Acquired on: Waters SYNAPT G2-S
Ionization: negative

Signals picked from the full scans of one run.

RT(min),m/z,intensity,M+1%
3.36,499.177,4.5e2,-
3.42,471.184,1.7e3,22
3.42,333.063,1.2e3,-
3.42,435.186,1.0e3,-
3.42,318.137,4.9e2,-
3.42,501.232,4.3e2,-
3.42,339.142,3.9e2,-
3.42,419.095,3.6e2,-
3.42,519.105,3.1e2,-
3.48,335.147,1.2e3,-
3.48,421.114,4.7e2,-
3.48,299.185,3.5e2,-
3.56,271.155,1.4e3,-
3.56,163.075,5.3e2,-
3.56,503.245,4.2e2,-
3.56,513.194,4.0e2,-
3.56,449.164,3.4e2,-
3.62,455.188,1.3e3,-
3.62,217.048,8.7e2,-
3.62,407.063,7.0e2,-
3.62,243.879,6.3e2,-
3.62,432.230,5.9e2,-
3.62,223.096,5.3e2,-
3.70,411.125,1.5e3,-
3.70,387.107,6.1e2,-
3.70,195.102,3.4e2,-
3.70,409.145,2.3e2,-
3.76,409.170,1.1e3,-
3.76,467.152,1.0e3,-
3.76,497.165,3.7e2,-
3.83,483.137,9.5e2,-
3.83,305.101,8.7e2,-
3.83,297.132,8.0e2,-
3.83,392.181,7.7e2,-
3.83,297.169,4.0e2,-
3.83,213.113,3.8e2,-
3.83,388.171,3.5e2,-
3.89,289.166,1.4e3,-
3.89,261.044,1.4e3,-
3.89,331.077,1.0e3,-
3.89,196.099,7.5e2,-
3.89,187.134,7.2e2,-
3.89,539.169,5.1e2,-
3.95,311.150,1.6e3,-
3.95,389.217,1.5e3,-
3.95,541.263,1.4e3,-
3.95,201.023,1.1e3,-
3.95,267.123,1.0e3,-
3.95,271.118,8.4e2,-
3.95,331.140,6.7e2,-
3.95,281.102,6.2e2,-
3.95,293.100,4.8e2,-
3.95,355.141,3.3e2,-
4.03,427.154,1.7e3,-
4.03,477.233,1.0e3,-
4.03,519.147,6.9e2,-
4.03,316.121,6.8e2,-
4.03,270.135,4.3e2,-
4.03,186.930,4.0e2,-
4.03,254.926,3.3e2,-
4.03,317.196,3.0e2,-
4.03,384.934,2.9e2,-
4.03,549.159,2.5e2,-
4.09,287.150,1.5e3,-
4.09,285.171,7.6e2,-
4.09,341.031,5.4e2,-
4.17,421.110,1.1e3,-
4.17,242.996,6.2e2,-
4.17,407.848,2.1e2,-
4.23,349.185,1.1e3,-
4.23,451.126,3.7e2,-
4.23,459.220,3.6e2,-
4.23,397.860,3.0e2,-
4.31,471.184,1.7e3,-
4.31,321.155,1.5e3,-
4.31,169.087,1.3e3,-
4.31,495.182,1.3e3,-
4.31,607.234,4.9e2,-
4.31,505.137,3.9e2,-
4.31,501.231,2.0e2,-
4.36,565.222,7.9e2,-
4.36,194.906,4.0e2,-
4.36,265.144,3.8e2,-
4.36,498.200,2.1e2,-
4.42,475.215,1.3e3,-
4.42,441.138,1.2e3,-
4.42,175.074,1.1e3,-
4.42,377.179,9.3e2,-
4.42,457.205,7.6e2,-
4.42,259.118,4.5e2,-
4.42,301.164,4.1e2,-
4.42,341.159,3.4e2,-
4.42,172.992,3.3e2,-
4.50,411.127,1.5e3,-
4.50,407.134,6.8e2,-
4.50,255.157,3.5e2,-
4.50,430.177,3.0e2,-
4.50,149.908,2.2e2,-
4.56,491.211,1.7e3,-
4.56,429.110,1.5e3,-
4.56,285.079,1.4e3,-
4.56,157.014,1.1e3,-
4.56,447.219,8.3e2,-
4.56,731.309,7.9e2,-
4.56,111.009,4.9e2,-
4.64,453.173,1.7e3,-
4.64,227.129,1.5e3,-
4.64,277.165,1.5e3,-
4.64,513.192,1.3e3,-
4.64,334.132,1.2e3,-
4.64,209.118,5.3e2,-
4.64,563.133,4.1e2,-
4.64,521.159,2.7e2,-
4.70,447.125,1.5e3,-
4.70,493.131,1.4e3,-
4.70,542.266,4.2e2,-
4.70,199.134,4.2e2,-
4.78,333.191,2.2e2,-
4.84,475.112,1.7e3,-
4.84,497.093,1.4e3,-
4.84,485.069,1.2e3,50
4.84,405.109,9.1e2,-
4.84,753.290,7.6e2,-
4.84,565.085,7.3e2,-
4.84,512.057,6.4e2,-
4.84,558.062,5.5e2,-
4.84,457.168,5.4e2,-
4.84,513.062,5.2e2,-
4.84,309.132,4.7e2,-
4.84,503.246,4.4e2,-
4.84,399.071,4.2e2,-
4.89,495.221,1.7e3,-
4.89,617.102,1.4e3,33
4.89,451.158,6.4e2,-
4.89,580.044,5.8e2,-
4.89,253.144,4.9e2,-
4.89,543.100,4.4e2,-
4.89,630.029,3.8e2,-
4.89,648.034,3.5e2,-
4.97,283.118,1.4e3,-
4.97,183.102,1.1e3,-
4.97,137.097,8.6e2,-
4.97,387.202,8.4e2,-
4.97,289.884,6.2e2,-
4.97,371.132,5.8e2,-
4.97,452.922,4.5e2,-
4.97,339.866,3.3e2,-
5.03,377.084,1.4e3,-
5.03,347.206,8.0e2,-
5.03,282.989,3.1e2,-
5.03,102.970,1.9e2,-
5.11,185.118,1.5e3,-
5.11,501.193,8.6e2,-
5.11,239.129,8.5e2,-
5.11,387.236,6.4e2,-
5.11,483.137,5.9e2,-
5.11,190.928,2.0e2,-
5.11,322.913,2.0e2,-
5.17,327.075,9.9e2,-
5.17,429.135,9.7e2,-
5.17,181.124,5.1e2,-
5.17,279.122,4.3e2,-
5.17,376.167,4.3e2,-
5.17,167.917,3.1e2,-
5.25,425.142,9.8e2,-
5.25,378.917,4.3e2,-
5.25,384.933,3.9e2,-
5.25,304.913,3.2e2,-
5.25,164.927,2.9e2,-
5.31,443.190,1.6e3,29
5.31,285.133,1.5e3,-
5.31,515.208,1.1e3,-
5.31,409.146,6.4e2,-
5.31,497.159,5.5e2,-
5.31,333.154,4.2e2,-
5.31,397.858,4.1e2,-
5.31,107.050,2.5e2,-
5.31,371.900,2.2e2,-
5.31,254.915,1.8e2,-
5.36,130.966,1.5e3,-
5.36,485.163,1.3e3,-
5.36,101.941,9.2e2,-
5.36,347.206,7.8e2,-
5.36,146.961,7.5e2,-
5.36,457.205,7.4e2,-
5.36,207.931,3.7e2,-
5.36,511.177,3.6e2,-
5.36,186.929,3.5e2,-
5.36,471.143,3.5e2,-
5.36,310.075,3.0e2,-
5.36,459.184,2.0e2,-
5.44,235.925,1.5e3,-
5.44,180.973,1.1e3,-
5.44,385.169,7.1e2,-
5.44,206.972,3.2e2,-
5.44,375.876,2.8e2,-
5.44,271.875,1.9e2,-
5.50,248.960,1.5e3,-
5.50,253.105,1.3e3,-
5.50,274.111,1.3e3,-
5.50,217.017,1.3e3,-
5.50,289.066,1.0e3,-
5.50,242.943,8.7e2,-
5.50,316.947,8.4e2,-
5.50,151.923,8.4e2,-
5.50,181.087,7.2e2,-
5.50,320.153,6.4e2,-
5.50,349.202,4.4e2,-
5.50,327.142,4.2e2,-
5.50,111.008,2.1e2,-
5.58,207.101,5.2e2,-
5.58,149.908,3.2e2,-
5.58,114.933,1.8e2,-
5.64,383.133,1.5e3,-
5.64,451.121,1.1e3,-
5.72,195.913,9.3e2,-
5.72,423.127,8.9e2,-
5.72,134.061,3.4e2,-
5.72,240.905,2.5e2,-
5.77,297.043,6.1e2,-
5.77,397.148,5.7e2,-
5.83,273.134,1.5e3,-
5.83,453.137,1.3e3,-
5.83,386.152,1.3e3,-
5.91,245.139,1.7e3,-
5.91,397.184,1.0e3,-
5.91,365.159,9.0e2,-
5.91,459.260,8.8e2,-
5.91,284.150,8.6e2,-
5.91,307.115,7.7e2,-
5.97,435.222,1.5e3,-
5.97,435.186,1.4e3,-
5.97,481.128,1.3e3,-
5.97,458.210,7.2e2,-
5.97,477.128,4.5e2,-
6.05,297.133,1.7e3,-
6.05,405.210,1.5e3,-
6.05,429.137,1.5e3,-
6.05,641.188,1.4e3,-
6.05,491.212,1.3e3,-
6.05,447.125,1.1e3,-
6.05,457.168,1.1e3,-
6.05,745.224,9.5e2,-
6.05,255.123,8.0e2,-
6.05,477.140,6.5e2,-
6.11,445.170,1.6e3,-
6.11,479.152,1.5e3,-
6.11,229.144,1.3e3,-
6.11,336.148,1.2e3,-
6.11,341.159,8.8e2,-
6.11,428.197,8.5e2,-
6.11,543.202,6.1e2,-
6.11,272.158,4.5e2,-
6.19,247.074,1.4e3,-
6.19,193.087,8.5e2,-
6.19,283.154,8.2e2,-
6.19,241.144,6.4e2,-
6.25,344.154,1.4e3,-
6.25,363.201,1.1e3,-
6.31,371.206,1.7e3,-
6.31,359.206,1.7e3,-
6.31,162.023,1.6e3,-
6.31,369.189,9.1e2,-
6.31,339.181,8.5e2,-
6.31,545.259,8.2e2,-
6.31,459.185,7.7e2,-
6.31,449.166,7.3e2,-
6.31,485.201,6.9e2,-
6.39,499.178,1.5e3,-
6.39,535.310,1.2e3,-
6.39,375.201,9.6e2,-
6.39,143.108,6.9e2,-
6.45,460.226,1.7e3,-
6.45,469.169,1.3e3,-
6.45,505.226,9.5e2,-
6.45,279.122,9.1e2,-
6.53,531.278,1.6e3,-
6.53,157.014,1.5e3,-
6.53,131.035,1.3e3,-
6.53,399.201,1.2e3,-
6.53,447.185,9.2e2,-
6.53,367.174,8.7e2,-
6.53,279.159,7.5e2,-
6.53,491.247,6.0e2,-
6.53,515.247,5.9e2,-
6.59,281.175,1.7e3,-
6.59,387.237,1.5e3,-
6.59,379.213,1.3e3,-
6.59,335.148,1.2e3,-
6.59,373.185,1.1e3,-
6.59,461.182,1.0e3,-
6.59,385.222,9.8e2,-
6.59,471.258,9.5e2,-
6.59,489.233,8.9e2,-
6.59,558.299,7.4e2,-
6.59,477.270,5.8e2,-
6.59,435.164,5.7e2,-
6.59,237.149,4.8e2,-
6.67,237.112,1.6e3,-
6.67,253.181,1.5e3,-
6.67,475.253,1.4e3,-
6.67,365.124,1.4e3,-
6.67,362.163,1.1e3,-
6.67,456.195,7.3e2,-
6.67,381.190,6.9e2,-
6.67,323.148,6.6e2,-
6.67,239.165,6.5e2,-
6.73,283.191,1.4e3,-
6.73,383.206,1.3e3,-
6.73,337.164,1.1e3,-
6.73,349.200,9.4e2,-
6.73,411.238,8.6e2,-
6.73,584.233,6.6e2,-
6.73,555.278,6.4e2,-
6.73,519.280,5.2e2,-
6.79,499.253,1.7e3,-
6.79,232.059,1.6e3,-
6.79,267.160,1.5e3,-
6.79,519.317,1.4e3,-
6.79,501.269,1.3e3,-
6.79,429.248,9.8e2,-
6.79,313.202,8.2e2,-
6.79,552.246,7.4e2,-
6.79,453.247,7.3e2,-
6.79,349.164,6.2e2,-
6.79,167.974,6.0e2,-
6.79,439.231,5.3e2,-
6.87,327.180,1.7e3,-
6.87,283.154,1.4e3,-
6.87,281.621,1.1e3,-
6.87,195.139,1.0e3,-
6.87,353.197,9.7e2,-
6.87,351.217,8.7e2,-
6.87,301.201,8.2e2,-
6.87,395.243,6.6e2,-
6.87,409.223,5.0e2,-
6.93,441.248,1.2e3,-
6.93,325.201,1.1e3,-
6.93,514.272,1.0e3,-
6.93,319.153,9.2e2,-
6.93,487.289,8.1e2,-
6.93,317.196,8.0e2,-
6.93,502.269,7.6e2,-
6.93,503.285,7.5e2,-
6.93,417.247,6.5e2,-
6.93,517.264,6.5e2,-
6.93,403.233,6.0e2,-
7.01,551.247,1.7e3,-
7.01,625.356,1.5e3,-
7.01,539.285,1.5e3,-
7.01,443.264,1.4e3,-
7.01,427.232,1.2e3,-
7.01,457.243,1.2e3,-
7.01,295.227,1.0e3,-
7.01,517.300,9.7e2,-
7.01,323.186,8.2e2,-
7.01,347.186,8.0e2,-
7.01,305.139,7.0e2,-
7.01,475.289,6.8e2,-
7.01,363.179,6.5e2,-
7.01,357.228,5.6e2,-
7.01,355.212,5.4e2,-
7.01,393.226,4.6e2,-
7.07,257.176,1.4e3,-
7.07,444.231,1.2e3,-
7.07,507.181,1.0e3,-
7.07,245.568,1.0e3,-
7.07,371.243,1.0e3,-
7.07,442.212,8.3e2,-
7.07,431.263,7.3e2,-
7.07,505.300,5.6e2,-
7.15,183.103,1.2e3,-
7.15,455.263,1.2e3,-
7.15,495.258,1.0e3,42
7.15,275.126,6.9e2,-
7.15,489.305,6.3e2,-
7.15,339.216,6.1e2,-
7.15,419.264,5.4e2,-
7.15,479.262,3.8e2,-
7.21,314.197,1.2e3,-
7.21,353.232,9.3e2,-
7.21,465.211,8.8e2,-
7.21,355.248,4.9e2,-
7.21,377.196,3.9e2,-
7.27,467.226,1.5e3,-
7.27,433.243,1.5e3,-
7.27,225.062,1.1e3,-
7.27,503.321,9.2e2,-
7.27,469.278,8.3e2,-
7.27,491.225,7.4e2,-
7.27,501.305,6.3e2,-
7.27,391.211,4.7e2,-
7.35,469.243,1.5e3,-
7.35,393.191,1.0e3,-
7.35,311.186,9.6e2,-
7.35,481.278,8.5e2,-
7.35,445.278,6.3e2,-
7.35,483.294,6.3e2,-
7.35,146.961,3.3e2,-
7.41,395.170,1.6e3,-
